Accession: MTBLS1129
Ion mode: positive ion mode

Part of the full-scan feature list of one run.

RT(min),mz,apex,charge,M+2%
2.19,154.990,5.9e3,-,-
2.19,408.883,4.5e3,3,-
2.19,163.122,3.7e3,-,-
2.19,355.670,3.5e3,-,-
2.19,129.979,3.5e3,-,-
2.20,207.110,8.9e3,-,-
2.20,201.043,5.8e3,-,-
2.20,384.556,4.1e3,3,-
2.20,315.081,3.5e3,-,-
2.21,543.273,4.5e3,-,-
2.21,482.702,3.4e3,-,-
2.21,332.525,3.2e3,3,-
2.21,408.935,4.2e3,-,-
2.22,402.188,1.0e4,2,-
2.22,200.603,4.2e3,-,-
2.22,433.561,3.7e3,3,-
2.22,253.128,3.4e3,-,-
2.22,403.560,3.2e3,3,-
2.22,316.143,2.4e4,2,-
2.22,120.080,7.9e3,-,-
2.22,321.624,6.3e3,2,-
2.22,604.291,5.8e3,-,-
2.22,349.208,5.3e3,-,-
2.22,254.135,5.1e3,-,-
2.22,403.158,3.8e3,-,-
2.22,236.999,3.6e3,-,-
2.22,195.063,3.5e3,-,-
2.23,417.244,2.0e4,1,-
2.23,373.195,9.2e3,2,-
2.23,392.169,4.2e3,2,-
2.23,395.170,3.4e3,2,-
2.23,388.154,3.4e3,2,-
2.23,334.649,3.2e3,-,-
2.23,630.343,1.5e4,1,-
2.23,256.459,1.4e4,3,-
2.23,356.206,9.5e3,2,-
2.23,213.159,6.9e3,-,-
2.23,413.198,5.0e3,-,-
2.23,430.229,4.9e3,1,-
2.23,376.197,4.8e3,2,-
2.24,615.309,8.6e3,1,26
2.24,419.213,6.1e3,-,-
2.24,530.738,4.9e3,2,-
2.24,491.728,3.2e3,2,-
2.24,606.316,8.4e3,2,-
2.24,485.361,4.8e3,-,-
2.24,546.785,4.0e3,2,-
2.24,476.186,3.1e3,-,-
2.25,231.017,9.1e3,-,-
2.25,152.040,5.7e3,-,-
2.25,375.034,4.1e3,-,-
2.25,398.094,4.0e3,-,-
2.25,420.257,3.4e3,-,-
2.26,157.034,2.3e4,2,-
2.26,113.523,2.1e4,-,-
2.26,350.043,2.0e4,2,-
2.26,169.046,1.8e4,-,-
2.26,346.033,1.8e4,-,-
2.26,429.038,1.7e4,-,-
2.26,331.400,1.6e4,-,-
2.26,122.528,1.5e4,-,-
2.26,335.062,1.3e4,-,-
2.26,347.041,1.3e4,-,-
2.26,466.984,1.3e4,1,-
2.26,129.054,1.2e4,-,-
2.26,104.518,9.9e3,-,-
2.26,537.052,9.7e3,-,-
2.26,531.046,9.6e3,1,-
2.26,342.054,9.3e3,2,-
2.26,111.043,9.3e3,-,-
2.26,218.151,8.2e3,-,-
2.26,175.043,8.1e3,2,-
2.26,699.076,8.0e3,-,-
2.26,191.028,8.0e3,-,-
2.26,399.033,7.9e3,-,-
2.26,530.038,7.9e3,-,-
2.26,553.019,7.5e3,-,-
2.26,442.045,7.1e3,2,-
2.26,451.013,6.9e3,1,-
2.26,213.007,6.4e3,2,-
2.26,532.282,5.5e3,-,-
2.26,250.054,5.4e3,-,-
2.26,90.525,5.1e3,-,-
2.26,384.989,5.1e3,-,-
2.26,192.050,5.0e3,-,-
2.26,521.083,4.9e3,-,-
2.26,683.099,4.8e3,-,-
2.26,434.054,4.8e3,2,-
2.26,349.079,4.7e3,-,-
2.26,534.046,4.5e3,2,-
2.26,208.556,4.3e3,-,-
2.26,307.024,4.2e3,-,-
2.26,526.058,3.7e3,2,-
2.26,101.059,3.6e3,-,-
2.26,519.066,3.6e3,-,-
2.26,260.020,3.4e3,-,-
2.26,477.126,3.2e3,-,-
2.26,326.000,3.2e3,-,-
2.26,586.336,1.0e4,2,-
2.26,387.027,9.8e3,1,-
2.26,415.021,7.9e3,-,-
2.26,266.648,6.3e3,-,-
2.26,337.075,5.2e3,-,-
2.26,480.260,5.1e3,2,-
2.26,354.044,4.5e3,-,-
2.26,466.218,4.5e3,2,-
2.26,282.982,4.3e3,-,-
2.26,403.878,4.1e3,3,-
2.26,371.049,4.1e3,-,-
2.26,99.526,3.9e3,-,-
2.26,390.212,3.2e3,-,-
2.27,270.188,5.2e3,-,-
2.27,194.017,5.1e3,-,-
2.27,229.155,1.2e4,-,-
2.27,279.092,6.7e3,-,-
2.27,328.001,4.2e3,-,-
2.27,368.217,4.1e3,2,-
2.27,495.733,3.8e3,-,-
2.27,294.011,3.4e3,-,-
2.27,414.169,3.4e3,2,-
2.28,476.758,2.2e4,2,-
2.28,318.175,1.6e4,3,-
2.28,268.965,7.6e3,-,-
2.28,309.990,7.4e3,-,-
2.28,330.824,3.8e3,-,-
2.28,304.176,3.4e3,-,-
2.28,462.225,4.3e3,-,-
2.29,680.362,3.6e3,1,-
2.29,290.170,3.6e3,-,-
2.29,340.684,1.7e4,2,-
2.29,366.188,6.2e3,3,-
2.29,359.657,5.5e3,2,-
2.29,258.169,3.6e3,-,-
2.30,298.096,1.9e4,-,-
2.30,160.987,9.2e3,-,-
2.30,136.061,6.3e3,-,-
2.30,277.103,3.8e3,-,-
2.30,427.901,3.2e3,-,-
2.30,392.707,4.3e3,2,-
2.30,392.955,4.2e3,-,-
2.30,543.805,3.1e3,-,-
2.31,142.976,2.0e4,-,-
2.31,239.962,4.7e3,-,-
2.31,347.693,4.6e3,-,-
2.31,257.975,4.4e3,-,-
2.31,544.057,3.9e3,-,-
2.31,477.588,3.1e3,-,-
2.31,566.257,8.9e3,2,-
2.31,375.187,6.2e3,-,-
2.31,428.229,5.7e3,3,-
2.31,641.831,5.1e3,2,-
2.31,483.152,4.4e3,-,-
2.31,257.979,4.3e3,-,-
2.31,230.141,4.1e3,-,-
2.31,443.759,3.7e3,2,-
2.32,449.692,8.1e3,-,-
2.32,569.319,7.4e3,-,-
2.32,569.069,7.2e3,2,-
2.32,490.246,5.4e3,-,-
2.32,557.754,4.2e3,-,-
2.32,551.560,4.1e3,-,-
2.32,568.742,4.0e3,-,-
2.32,440.880,3.7e3,-,-
2.32,551.308,3.5e3,2,-
2.32,629.359,1.5e4,1,-
2.32,537.789,4.7e3,1,-
2.32,346.860,4.6e3,-,-
2.32,333.141,4.2e3,-,-
2.32,236.070,4.1e3,-,-
2.32,231.907,3.8e3,-,-
2.33,346.221,1.7e4,-,-
2.33,348.177,9.7e3,-,-
2.33,423.257,5.0e3,2,-
2.33,434.568,4.6e3,3,-
2.33,651.343,4.4e3,1,-
2.33,673.326,4.1e3,-,-
2.33,385.879,3.5e3,-,-
2.33,589.296,3.2e3,2,-
2.33,311.581,3.2e3,-,-
2.33,229.155,1.6e4,-,-
2.33,302.194,3.9e3,-,-
2.34,132.081,2.2e4,1,-
2.34,117.057,2.1e4,-,-
2.34,115.053,1.8e4,-,-
2.34,289.049,1.8e4,-,-
2.34,227.078,1.3e4,-,-
2.34,142.065,1.2e4,-,-
2.34,130.065,1.2e4,-,-
2.34,306.039,7.4e3,-,-
2.34,160.076,5.9e3,-,-
2.34,284.071,5.0e3,-,-
2.34,91.054,3.6e3,-,-
2.34,505.451,3.3e3,-,-
2.34,622.326,2.2e4,-,-
2.34,622.073,1.6e4,2,-
2.34,498.065,1.1e4,-,-
2.34,497.862,9.4e3,-,-
2.34,498.268,8.7e3,-,-
2.34,622.828,7.9e3,-,-
2.34,442.990,5.8e3,2,-
2.34,631.817,5.2e3,-,-
2.34,373.000,5.0e3,-,-
2.34,498.461,4.2e3,-,-
2.34,505.651,4.2e3,-,-
2.34,631.561,3.7e3,2,-
2.34,505.854,3.3e3,-,-
2.35,443.244,5.1e3,-,-
2.35,654.336,3.5e3,2,-
2.35,590.311,2.1e4,1,-
2.35,416.243,1.3e4,2,-
2.35,439.240,4.5e3,3,-
2.35,594.804,4.2e3,1,-
2.36,590.062,1.4e4,2,-
2.36,708.357,1.4e4,2,-
2.36,708.107,9.2e3,2,-
2.36,567.089,8.9e3,-,-
2.36,472.451,8.7e3,-,-
2.36,566.689,7.6e3,-,-
2.36,590.814,6.0e3,-,-
2.36,472.652,5.7e3,-,-
2.36,574.480,4.9e3,-,-
2.36,594.809,4.6e3,-,-
2.36,338.489,4.3e3,3,-
2.36,717.842,3.8e3,-,-
2.36,574.682,3.4e3,-,-
2.36,480.040,3.3e3,-,-
2.36,599.546,3.1e3,2,-
2.36,718.096,3.1e3,-,-
2.37,566.891,1.1e4,-,-
2.37,472.250,5.8e3,-,-
2.37,567.287,5.5e3,-,-
2.37,599.794,4.4e3,2,-
2.37,529.275,3.7e3,-,-
2.37,547.634,3.6e3,3,-
2.37,574.278,3.6e3,-,-
2.37,640.081,3.1e3,2,-
2.37,654.344,3.1e3,2,-
2.37,386.627,1.0e4,2,-
2.37,734.300,1.0e4,1,-
2.37,512.277,3.6e3,-,-
2.37,298.172,3.6e3,-,-
2.38,441.331,1.3e4,1,-
2.38,221.169,1.0e4,-,-
2.38,410.226,6.5e3,1,-
2.38,316.141,5.3e3,2,-
2.38,335.853,3.2e3,-,-
2.38,139.018,8.2e3,-,-
2.38,577.263,7.9e3,1,-
2.38,114.091,5.8e3,-,-
2.38,475.250,5.3e3,2,-
2.38,177.953,4.7e3,-,-
2.39,281.113,7.1e3,-,-
2.39,257.975,5.0e3,1,-
2.39,475.500,4.7e3,-,-
2.39,682.039,4.0e3,3,-
2.39,168.024,3.5e3,-,-
2.39,400.971,1.4e4,2,-
2.39,401.224,1.3e4,-,-
2.39,532.776,3.2e3,-,-
2.39,490.270,3.1e3,3,-
2.40,509.606,1.9e4,3,-
2.40,692.042,6.1e3,3,-
2.40,459.241,6.1e3,2,-
2.40,690.278,6.0e3,-,-
2.40,364.615,5.8e3,2,-
2.40,546.937,4.9e3,3,-
2.40,449.691,3.3e3,2,-
2.40,448.249,7.3e3,2,-
2.40,456.233,5.2e3,-,-
2.40,573.304,4.1e3,2,-
2.40,304.493,4.1e3,-,-
2.40,525.282,3.6e3,3,-
2.40,129.979,3.6e3,-,-
2.41,231.907,4.1e3,-,-
2.41,590.050,3.1e3,-,-
2.41,590.301,4.7e3,-,-
2.41,472.923,4.5e3,3,-
2.41,346.222,3.5e3,-,-
2.42,466.920,8.7e3,3,-
2.42,261.143,8.6e3,-,-
2.42,290.944,5.2e3,-,-
2.42,437.568,4.7e3,3,-
2.42,360.682,4.2e3,2,-
2.42,329.696,3.8e3,2,-
2.42,321.623,3.6e3,2,-
2.42,663.333,1.2e4,2,-
2.42,455.206,1.1e4,3,-
2.42,341.659,9.7e3,-,-
2.42,332.421,8.2e3,-,-
2.42,341.909,6.6e3,-,-
2.42,448.569,3.8e3,3,-
2.42,390.185,3.4e3,-,-
2.43,332.175,1.2e4,2,-
2.43,457.223,8.2e3,2,-
2.43,547.618,7.2e3,3,-
2.43,441.197,4.9e3,2,-
2.43,126.992,4.0e3,-,-
2.43,601.318,3.1e3,1,-
2.43,160.076,1.3e4,-,-
2.43,366.839,8.2e3,3,-
2.43,499.224,6.8e3,-,-
2.43,178.085,6.4e3,-,-
2.43,530.289,6.3e3,3,-
2.43,572.287,6.1e3,3,-
2.43,429.468,5.2e3,-,-
2.43,476.715,4.8e3,2,-
2.43,558.286,4.8e3,2,-
2.43,429.719,4.5e3,-,-
2.43,126.988,4.1e3,-,-
2.43,558.037,3.6e3,2,-
2.44,283.175,1.8e4,-,-
2.44,236.999,3.8e3,-,-
2.44,381.609,1.4e4,2,-
2.44,513.267,1.0e4,1,-
2.44,549.749,8.6e3,2,-
2.44,373.621,5.8e3,2,-
2.44,354.646,5.4e3,2,-
2.44,371.158,4.6e3,-,-
2.44,242.094,4.4e3,-,-
2.44,202.013,4.1e3,-,-
2.44,466.773,3.8e3,-,-
2.44,174.056,3.2e3,-,-
2.45,155.153,7.7e3,-,-
2.45,504.934,7.0e3,3,-
2.45,254.742,3.2e3,-,-
2.45,316.208,4.8e3,1,-
2.46,418.195,4.0e3,-,-
2.46,236.073,3.7e3,-,-
2.46,336.147,3.7e3,-,-
2.47,651.806,1.8e4,2,-
2.47,447.521,1.4e4,3,-
2.47,272.933,7.3e3,-,-
2.47,335.895,6.2e3,-,-
2.47,506.266,5.3e3,2,-
2.47,548.283,4.2e3,3,-
2.47,442.198,3.3e3,-,-
2.47,417.748,3.2e3,-,-
2.48,454.727,8.6e3,2,-
2.48,461.246,6.7e3,3,-
2.48,506.517,5.4e3,-,-
2.48,691.363,3.3e3,2,-
2.48,301.119,2.3e4,1,5
2.48,471.204,1.7e4,3,-
2.48,687.825,1.4e4,2,-
2.48,353.653,8.2e3,2,-
2.48,488.283,7.3e3,1,-
2.48,304.160,4.8e3,-,-
2.48,443.690,4.2e3,2,-
2.48,483.852,3.7e3,3,-
2.48,465.875,3.4e3,3,-
2.49,534.742,1.3e4,2,-
2.49,706.301,4.2e3,2,-
2.49,377.397,3.8e3,-,-
2.49,479.203,3.1e3,-,-
2.49,384.772,1.3e4,2,-
2.49,368.160,9.0e3,-,-
2.49,502.857,5.4e3,3,-
2.49,484.883,4.8e3,3,-
2.49,734.808,4.6e3,2,-
2.49,768.534,4.1e3,1,-
2.49,424.896,3.1e3,3,-
2.50,174.021,2.4e4,1,-
2.50,779.853,9.1e3,2,-
2.50,771.869,6.7e3,2,-
2.50,213.983,5.2e3,-,-
2.50,760.880,1.9e4,2,-
2.50,532.889,6.0e3,3,-
2.50,514.915,5.3e3,3,-
2.50,505.263,5.0e3,3,-
2.50,399.921,4.1e3,-,-
2.50,126.996,4.1e3,-,-
2.50,507.591,4.0e3,3,-
2.50,236.070,3.6e3,-,-
2.50,400.169,3.4e3,-,-
2.51,465.233,2.4e4,1,-
2.51,222.147,4.4e3,-,-
2.51,167.012,1.6e4,-,-
2.51,352.218,6.8e3,2,-
2.51,451.749,6.3e3,2,-
2.51,167.549,4.7e3,-,-
2.51,356.437,3.3e3,-,-
2.52,316.055,2.1e4,-,-
2.52,198.941,1.6e4,-,-
2.52,318.880,1.3e4,-,-
2.52,188.920,1.2e4,-,-
2.52,231.908,8.8e3,-,-
2.52,273.955,8.0e3,-,-
2.52,120.080,7.4e3,-,-
2.52,141.002,6.5e3,-,-
2.52,101.950,5.7e3,-,-
2.52,280.096,5.1e3,-,-
2.52,585.373,1.5e4,1,-
2.52,364.185,1.5e4,-,-
2.53,398.419,4.9e3,-,-
2.53,293.189,4.0e3,-,-
2.53,406.158,3.4e3,-,-
2.53,517.910,2.4e4,3,-
2.53,784.344,2.3e4,2,-
2.53,535.882,2.2e4,3,-
2.53,402.162,1.8e4,2,-
